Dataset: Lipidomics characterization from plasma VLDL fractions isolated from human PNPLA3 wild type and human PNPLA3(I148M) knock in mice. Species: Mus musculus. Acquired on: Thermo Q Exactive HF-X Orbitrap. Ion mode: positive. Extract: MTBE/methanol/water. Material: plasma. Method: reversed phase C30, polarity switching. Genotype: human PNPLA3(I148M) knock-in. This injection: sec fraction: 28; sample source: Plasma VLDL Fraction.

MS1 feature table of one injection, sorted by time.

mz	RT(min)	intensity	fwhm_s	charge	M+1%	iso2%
351.3299	20.34	1.9e5	27	-	-	-
967.8080	20.36	8.5e5	11	-	-	-
205.1449	20.36	4.2e5	355	-	-	-
740.5785	20.36	1.9e5	28	-	-	-
243.1816	20.36	1.7e5	10	-	-	-
846.7460	20.37	3.9e5	17	-	-	-
849.6951	20.37	3.6e5	17	1	63	-
917.6999	20.37	2.5e5	8	-	-	-
969.8150	20.37	2.2e5	8	-	-	-
255.1451	20.37	1.9e5	120	-	-	-
675.6587	20.37	1.8e5	20	-	-	-
272.1549	20.39	3.3e5	162	-	-	-
345.1885	20.40	2.6e5	205	-	-	-
766.7175	20.40	2.5e5	9	-	-	-
551.2410	20.40	2.4e5	152	-	-	-
219.0859	20.40	2.0e5	9	-	-	-
915.7771	20.40	1.9e5	10	-	-	-
919.7587	20.40	1.9e5	4	-	-	-
425.2871	20.40	1.8e5	5	-	-	-
269.1607	20.42	2.6e5	115	-	-	-
868.7398	20.43	4.4e5	7	1	67	-
272.9697	20.43	1.9e5	66	-	-	-
315.1777	20.46	4.5e5	17	-	-	-
1022.8180	20.46	4.5e5	6	1	93	-
266.1729	20.46	2.9e5	132	-	-	-
343.2244	20.46	2.4e5	110	-	-	-
679.6355	20.46	2.3e5	33	-	-	-
875.7567	20.46	2.2e5	14	-	-	-
224.1501	20.46	2.2e5	221	-	-	-
645.6660	20.46	2.2e5	29	-	-	-
633.6301	20.46	2.1e5	10	-	-	-
932.9208	20.46	2.0e5	4	-	-	-
277.2021	20.46	2.0e5	19	-	-	-
230.1751	20.46	1.8e5	15	-	-	-
282.1175	20.46	1.8e5	25	-	-	-
341.1571	20.46	1.8e5	27	-	-	-
967.7160	20.47	5.9e5	5	1	66	24
908.7711	20.47	5.3e5	11	1	86	-
236.6912	20.47	4.7e5	5	-	-	-
589.6036	20.47	3.8e5	82	1	58	-
236.6987	20.47	3.1e5	6	-	-	-
1013.8297	20.47	3.1e5	3	1	86	-
661.6616	20.47	3.0e5	71	-	-	-
236.9421	20.47	3.0e5	4	-	-	-
224.9370	20.47	2.5e5	15	-	-	-
806.7245	20.47	2.4e5	11	-	-	-
947.9051	20.47	2.4e5	6	-	-	-
421.3520	20.47	2.4e5	49	-	-	-
240.1706	20.47	2.3e5	5	-	-	-
964.8151	20.47	2.2e5	8	-	-	-
236.9493	20.47	2.2e5	5	-	-	-
240.1454	20.47	2.2e5	108	-	-	-
283.1873	20.47	1.9e5	30	-	-	-
323.1826	20.47	1.8e5	9	-	-	-
267.1569	20.47	1.8e5	53	-	-	-
941.7922	20.49	9.3e5	6	1	72	-
968.9171	20.49	7.5e5	5	1	59	29
752.5212	20.49	3.6e5	30	-	-	-
832.7393	20.49	3.5e5	7	1	68	-
987.8135	20.49	3.1e5	5	1	99	-
226.1299	20.49	2.6e5	63	-	-	-
230.4384	20.49	2.6e5	5	-	-	-
268.1762	20.49	2.6e5	251	-	-	-
319.2844	20.49	1.8e5	292	-	-	-
668.6183	20.49	1.8e5	13	-	-	-
941.7024	20.50	5.3e5	6	1	66	-
230.1874	20.50	3.9e5	7	-	-	-
233.0789	20.50	3.7e5	54	-	-	-
973.8665	20.50	3.7e5	8	1	70	-
339.0516	20.50	3.5e5	112	-	-	-
214.1299	20.50	3.3e5	113	-	-	-
241.0958	20.50	2.9e5	158	-	-	-
230.1948	20.50	2.4e5	4	-	-	-
261.2425	20.50	2.3e5	10	-	-	-
293.2699	20.50	2.2e5	136	-	-	-
438.2276	20.50	2.1e5	24	-	-	-
270.1424	20.50	2.0e5	27	-	-	-
686.6568	20.50	1.9e5	16	-	-	-
265.0034	20.50	1.8e5	4	-	-	-
378.3210	20.50	1.8e5	7	-	-	-
239.1867	20.52	9.7e5	434	-	-	-
408.3323	20.52	2.4e5	24	-	-	-
457.2773	20.52	2.3e5	29	-	-	-
249.1554	20.52	2.0e5	19	-	-	-
294.9389	20.52	1.8e5	13	-	-	-
293.2086	20.52	1.8e5	10	-	-	-
700.6074	20.53	3.4e5	136	-	-	-
307.2492	20.53	2.4e5	145	-	-	-
231.1202	20.53	2.3e5	173	-	-	-
751.6328	20.53	1.9e5	5	-	-	-
213.1710	20.53	1.9e5	17	-	-	-
371.2770	20.55	8.4e5	249	-	-	-
884.7708	20.55	5.5e5	9	1	64	-
246.1204	20.55	2.0e5	31	-	-	-
266.1475	20.55	1.8e5	17	-	-	-
858.7554	20.58	7.7e5	8	1	80	29
978.7610	20.59	2.1e5	16	-	-	-
766.7173	20.59	1.8e5	9	-	-	-
590.6069	20.62	1.8e5	15	-	-	-
369.3514	20.63	6.8e5	15	1	31	-
276.1069	20.63	3.4e5	152	-	-	-
231.1593	20.63	3.0e5	186	-	-	-
713.6567	20.63	2.4e5	17	-	-	-
295.1878	20.63	2.1e5	38	-	-	-
384.3473	20.63	1.8e5	21	-	-	-
204.0981	20.65	5.9e5	388	-	-	-
934.7869	20.65	4.7e5	7	1	78	-
341.2663	20.65	3.5e5	237	-	-	-
944.7204	20.65	3.1e5	9	-	-	-
965.8275	20.65	2.8e5	4	-	-	-
230.6915	20.65	2.7e5	9	-	-	-
230.9425	20.65	1.8e5	5	-	-	-
262.0503	20.65	1.8e5	3	-	-	-
321.2644	20.65	1.8e5	10	-	-	-
740.7011	20.65	1.7e5	5	-	-	-
908.7710	20.66	5.6e5	6	1	61	-
794.7232	20.66	4.4e5	10	1	72	-
917.7015	20.66	4.1e5	7	1	50	-
230.6986	20.66	2.1e5	6	-	-	-
758.5693	20.66	2.0e5	15	-	-	-
990.8256	20.66	2.0e5	5	-	-	-
263.1494	20.66	1.9e5	18	-	-	-
726.6115	20.66	1.8e5	16	-	-	-
998.8177	20.68	8.3e5	9	1	89	29
415.3034	20.68	3.1e5	112	-	-	-
224.1876	20.68	2.9e5	5	-	-	-
963.8132	20.68	2.6e5	5	1	77	-
265.2387	20.68	2.2e5	150	-	-	-
224.1945	20.68	1.9e5	7	-	-	-
219.0860	20.68	1.9e5	10	-	-	-
216.1595	20.68	1.9e5	17	-	-	-
331.2091	20.68	1.8e5	18	-	-	-
420.3320	20.68	1.8e5	42	-	-	-
390.2981	20.69	2.7e5	73	-	-	-
437.1933	20.69	2.0e5	7	-	-	-
483.2720	20.69	2.0e5	18	-	-	-
989.8634	20.71	2.7e5	36	-	-	-
211.1806	20.71	2.4e5	72	-	-	-
231.1351	20.71	2.3e5	82	-	-	-
385.2928	20.71	2.0e5	243	-	-	-
421.3519	20.71	2.0e5	7	-	-	-
309.2034	20.71	1.9e5	12	-	-	-
257.1608	20.71	1.9e5	20	-	-	-
281.1597	20.72	2.0e5	16	-	-	-
261.2425	20.72	1.9e5	6	-	-	-
210.1603	20.72	1.8e5	40	-	-	-
323.1453	20.72	1.8e5	17	-	-	-
770.6904	20.74	2.3e5	20	-	-	-
266.1966	20.74	2.1e5	13	-	-	-
267.1568	20.74	1.8e5	17	-	-	-
365.1924	20.74	1.8e5	44	-	-	-
738.6043	20.75	7.9e5	7	1	64	-
825.6952	20.75	4.2e5	8	1	57	-
308.2432	20.75	2.3e5	15	-	-	-
337.2346	20.75	2.0e5	222	-	-	-
384.3472	20.75	1.8e5	4	-	-	-
211.6844	20.75	1.8e5	4	-	-	-
205.0749	20.78	2.3e5	306	-	-	-
226.0993	20.78	2.2e5	188	-	-	-
966.8304	20.81	3.7e5	12	-	-	-
689.6927	20.81	2.6e5	53	-	-	-
954.8126	20.81	2.6e5	6	-	-	-
212.1588	20.81	2.4e5	152	-	-	-
932.8453	20.81	2.1e5	3	-	-	-
325.1982	20.81	2.0e5	12	-	-	-
297.1671	20.81	2.0e5	25	-	-	-
673.6979	20.81	1.9e5	5	-	-	-
919.7162	20.82	5.4e5	6	1	52	-
229.1994	20.82	4.7e5	74	-	-	-
483.4090	20.82	4.4e5	431	-	-	-
224.6914	20.82	4.4e5	7	-	-	-
575.5036	20.82	4.3e5	5	-	-	-
350.2665	20.82	3.7e5	151	-	-	-
224.9337	20.82	3.6e5	23	-	-	-
965.8299	20.82	3.5e5	11	-	-	-
599.5038	20.82	3.4e5	4	-	-	-
224.9423	20.82	3.2e5	5	-	-	-
224.6983	20.82	3.1e5	6	-	-	-
227.1003	20.82	3.1e5	117	-	-	-
785.6888	20.82	3.0e5	66	-	-	-
285.1672	20.82	2.8e5	126	-	-	-
913.7985	20.82	2.5e5	9	-	-	-
280.1760	20.82	2.3e5	54	-	-	-
283.1874	20.82	2.0e5	5	-	-	-
279.1441	20.82	1.8e5	10	-	-	-
893.7005	20.84	1.0e6	7	1	58	28
273.1671	20.84	9.4e5	248	-	-	-
218.1877	20.84	8.9e5	6	2	27	-
910.7873	20.84	7.1e5	13	1	64	-
915.8144	20.84	7.1e5	6	1	50	-
218.1946	20.84	6.5e5	6	-	-	-
218.4386	20.84	5.1e5	6	-	-	-
260.1354	20.84	4.7e5	24	-	-	-
218.4452	20.84	4.3e5	6	-	-	-
914.8161	20.84	3.6e5	5	-	-	-
1029.8813	20.84	3.5e5	5	-	-	-
991.7690	20.84	2.8e5	8	-	-	-
248.1354	20.84	2.7e5	68	-	-	-
249.1708	20.84	2.4e5	145	-	-	-
232.1546	20.84	2.3e5	135	-	-	-
265.2023	20.84	2.3e5	305	-	-	-
224.9489	20.84	2.1e5	5	-	-	-
248.1870	20.84	2.0e5	23	-	-	-
210.1796	20.84	1.9e5	14	-	-	-
934.8589	20.85	9.0e5	5	1	55	-
940.8142	20.85	7.5e5	5	1	52	-
939.8110	20.85	6.6e5	6	-	-	-
884.7712	20.85	5.7e5	6	1	64	-
928.7994	20.85	5.2e5	5	1	56	-
243.1095	20.85	4.2e5	197	-	-	-
993.7806	20.85	3.7e5	5	-	-	-
546.2857	20.85	3.3e5	17	-	-	-
345.1884	20.85	2.9e5	32	-	-	-
269.1972	20.85	2.6e5	119	-	-	-
645.6661	20.85	2.4e5	19	-	-	-
469.3932	20.85	2.1e5	45	-	-	-
408.3323	20.85	2.0e5	10	-	-	-
212.1759	20.85	1.9e5	9	-	-	-
278.1600	20.85	1.8e5	9	-	-	-
920.7701	20.87	4.7e5	5	-	-	-
300.2018	20.87	3.9e5	242	-	-	-
409.3123	20.87	3.6e5	93	-	-	-
227.1869	20.87	3.2e5	242	-	-	-
213.0869	20.87	2.9e5	20	-	-	-
313.1619	20.87	2.9e5	76	-	-	-
276.1192	20.87	2.6e5	388	-	-	-
573.9006	20.87	2.5e5	10	-	-	-
235.1302	20.87	2.4e5	20	-	-	-
719.6504	20.87	2.1e5	33	-	-	-
254.1611	20.87	2.1e5	7	-	-	-
265.1327	20.87	1.8e5	6	-	-	-
255.1062	20.88	7.5e5	85	-	-	-
251.1116	20.88	4.8e5	192	-	-	-
858.7548	20.88	3.1e5	3	-	-	-
344.2280	20.88	3.1e5	20	-	-	-
207.0854	20.88	3.0e5	87	-	-	-
761.6717	20.88	2.9e5	18	-	-	-
295.2128	20.88	2.0e5	38	-	-	-
311.1827	20.88	2.0e5	35	-	-	-
638.6277	20.88	1.9e5	11	-	-	-
1071.9388	20.90	2.5e5	4	-	-	-
430.3642	20.90	2.0e5	25	-	-	-
740.7026	20.90	2.0e5	7	-	-	-
1019.8405	20.91	1.1e6	6	1	68	29
700.6314	20.91	9.7e5	7	-	-	-
705.5859	20.91	4.6e5	9	1	51	-
771.6702	20.91	2.4e5	6	-	-	-
309.2279	20.91	2.4e5	206	-	-	-
952.8157	20.91	2.3e5	9	-	-	-
283.2129	20.91	2.3e5	25	-	-	-
266.1965	20.91	2.2e5	16	-	-	-
665.5998	20.91	2.2e5	67	-	-	-
1001.8348	20.91	2.1e5	10	-	-	-
659.6040	20.91	2.1e5	38	-	-	-
237.1956	20.91	2.0e5	5	-	-	-
217.1200	20.91	2.0e5	10	-	-	-
815.7835	20.92	4.9e5	5	1	65	-
213.0983	20.92	3.2e5	115	-	-	-
248.1242	20.92	2.5e5	49	-	-	-
437.1932	20.92	2.1e5	12	-	-	-
969.7325	20.92	2.0e5	4	-	-	-
475.3938	20.92	1.9e5	13	-	-	-
267.1568	20.92	1.8e5	5	-	-	-
281.1598	20.92	1.8e5	13	-	-	-
908.8444	20.94	6.7e5	4	1	78	-
362.1510	20.94	4.8e5	361	-	-	-
943.7187	20.94	4.0e5	6	1	76	-
213.1097	20.94	3.8e5	236	-	-	-
230.6913	20.94	3.8e5	5	-	-	-
230.6987	20.94	2.7e5	5	-	-	-
230.9423	20.94	2.3e5	3	-	-	-
313.9963	20.94	2.1e5	17	-	-	-
673.6972	20.94	2.1e5	3	-	-	-
390.2980	20.94	2.0e5	18	-	-	-
323.1454	20.94	1.9e5	7	-	-	-
269.0647	20.95	3.6e5	17	-	-	-
770.6909	20.95	2.3e5	12	-	-	-
725.6883	20.95	2.2e5	31	-	-	-
309.2035	20.95	1.8e5	11	-	-	-
243.1816	20.95	1.8e5	9	-	-	-
714.6038	20.97	4.2e5	5	1	65	-
967.8070	20.97	4.1e5	6	1	54	-
808.7399	20.97	3.2e5	13	-	-	-
1000.8323	20.97	1.9e5	12	-	-	-
1045.8547	20.97	1.8e5	4	-	-	-
901.7270	20.98	6.3e5	5	1	64	-
289.1621	20.98	2.5e5	36	-	-	-
979.7719	20.98	2.5e5	3	-	-	-
223.1175	21.00	3.2e5	190	-	-	-
277.1406	21.00	3.2e5	142	-	-	-
231.1351	21.00	2.4e5	10	-	-	-
891.7422	21.00	2.2e5	10	-	-	-
851.6801	21.01	9.8e5	7	1	64	22
865.7267	21.01	4.4e5	6	1	63	-
986.8903	21.01	3.2e5	156	-	-	-
406.3107	21.01	2.2e5	6	-	-	-
294.1553	21.03	2.4e5	14	-	-	-
311.2557	21.03	1.9e5	11	-	-	-
266.1728	21.06	2.2e5	17	-	-	-
726.6117	21.06	1.9e5	15	-	-	-
1078.9347	21.07	2.9e5	11	-	-	-
945.7318	21.07	2.9e5	6	-	-	-
313.1167	21.07	2.1e5	15	-	-	-
231.1954	21.07	2.1e5	5	-	-	-
542.4271	21.07	1.9e5	6	-	-	-
374.3030	21.09	4.2e5	158	-	-	-
373.1834	21.09	1.8e5	6	-	-	-
406.3293	21.10	3.7e5	158	-	-	-
645.6658	21.10	3.1e5	11	-	-	-
224.6917	21.10	2.7e5	4	-	-	-
295.2492	21.10	2.3e5	54	-	-	-
956.7747	21.10	2.2e5	6	-	-	-
455.3776	21.12	3.4e5	31	-	-	-
255.1815	21.13	4.4e5	85	-	-	-
308.2431	21.13	2.2e5	14	-	-	-
421.3515	21.14	2.4e5	23	-	-	-
673.6977	21.14	2.3e5	11	-	-	-
884.8373	21.16	1.1e6	4	-	-	-
897.8406	21.16	8.9e5	7	1	55	-
224.9364	21.16	6.3e5	7	-	-	-
1052.9192	21.16	3.9e5	10	-	-	-
265.0908	21.16	3.5e5	122	-	-	-
279.1815	21.16	2.8e5	101	-	-	-
703.6868	21.16	2.8e5	13	-	-	-
268.1022	21.16	2.6e5	94	-	-	-
384.3472	21.16	2.4e5	11	-	-	-
899.8320	21.17	1.2e6	4	-	-	-
833.7466	21.17	1.1e6	7	-	-	-
207.7022	21.17	1.0e6	5	-	-	-
871.8439	21.17	9.8e5	5	-	-	-
986.9093	21.17	9.7e5	5	1	57	-
896.8419	21.17	9.2e5	7	-	-	-
870.8291	21.17	5.1e5	4	-	-	-
829.3640	21.17	4.5e5	4	-	-	-
569.5416	21.17	4.3e5	3	-	-	-
415.2113	21.17	4.2e5	10	-	-	-
925.8606	21.17	3.8e5	5	-	-	-
231.1452	21.17	3.4e5	270	-	-	-
207.1942	21.17	2.7e5	3	-	-	-
283.1869	21.17	2.3e5	14	-	-	-
790.6866	21.19	7.5e5	100	-	-	-
827.7864	21.19	6.2e5	4	-	-	-
936.8027	21.19	4.8e5	9	1	73	-
830.2539	21.19	4.0e5	3	-	-	-
204.1174	21.19	3.5e5	17	-	-	-
259.1401	21.19	3.2e5	103	-	-	-
229.1660	21.19	2.9e5	172	-	-	-
496.3847	21.19	2.4e5	10	-	-	-
338.2173	21.19	2.3e5	24	-	-	-
282.1177	21.19	2.2e5	7	-	-	-
268.1396	21.19	2.2e5	8	-	-	-
976.8346	21.20	9.9e5	7	-	-	-
647.6275	21.20	3.5e5	46	-	-	-
921.7324	21.20	3.3e5	6	-	-	-
675.6591	21.20	2.9e5	31	-	-	-
240.1707	21.20	2.3e5	28	-	-	-
225.2023	21.22	5.1e5	7	-	-	-
225.4463	21.22	4.9e5	6	-	-	-
968.8415	21.22	4.1e5	3	-	-	-
225.4530	21.22	3.4e5	6	-	-	-
288.2533	21.22	2.8e5	29	-	-	-
230.1241	21.22	2.8e5	41	-	-	-
717.6146	21.22	2.5e5	25	-	-	-
210.0986	21.22	2.2e5	16	-	-	-
225.1955	21.23	8.0e5	6	-	-	-
207.1603	21.23	5.0e5	31	-	-	-
299.1826	21.23	4.4e5	435	-	-	-
1051.9161	21.23	4.3e5	21	-	-	-
279.1065	21.23	3.9e5	85	-	-	-
913.8046	21.23	3.6e5	11	-	-	-
887.7918	21.23	3.3e5	4	-	-	-
213.0868	21.23	2.8e5	43	-	-	-
241.2023	21.23	2.5e5	21	-	-	-
218.9493	21.25	1.1e6	5	-	-	-
575.5037	21.25	9.6e5	8	1	48	-
875.6898	21.25	8.8e5	5	-	-	-
577.5180	21.25	8.7e5	6	-	-	-
916.8325	21.25	8.5e5	4	-	-	-
468.3900	21.25	6.7e5	652	-	-	-
774.6922	21.25	6.6e5	42	-	-	-
796.7394	21.25	6.5e5	5	1	63	-
224.9333	21.25	5.2e5	13	-	-	-
281.1972	21.25	5.1e5	236	-	-	-
267.2180	21.25	4.1e5	66	-	-	-
617.6346	21.25	4.1e5	56	-	-	-
393.3330	21.25	3.6e5	63	-	-	-
344.2280	21.25	3.5e5	43	-	-	-
556.4424	21.25	3.1e5	27	-	-	-
540.4476	21.25	3.1e5	31	-	-	-
388.2543	21.25	2.9e5	42	-	-	-
248.1242	21.25	2.7e5	27	-	-	-
268.1761	21.25	2.6e5	55	-	-	-
345.1883	21.25	2.1e5	20	-	-	-
1031.8989	21.26	6.9e5	5	1	74	-
875.8707	21.26	5.9e5	4	-	-	-
277.2386	21.26	4.5e5	171	-	-	-
995.7972	21.26	3.9e5	5	-	-	-
859.7614	21.26	3.7e5	9	-	-	-
244.1656	21.26	3.2e5	39	-	-	-
748.5250	21.26	3.0e5	86	-	-	-
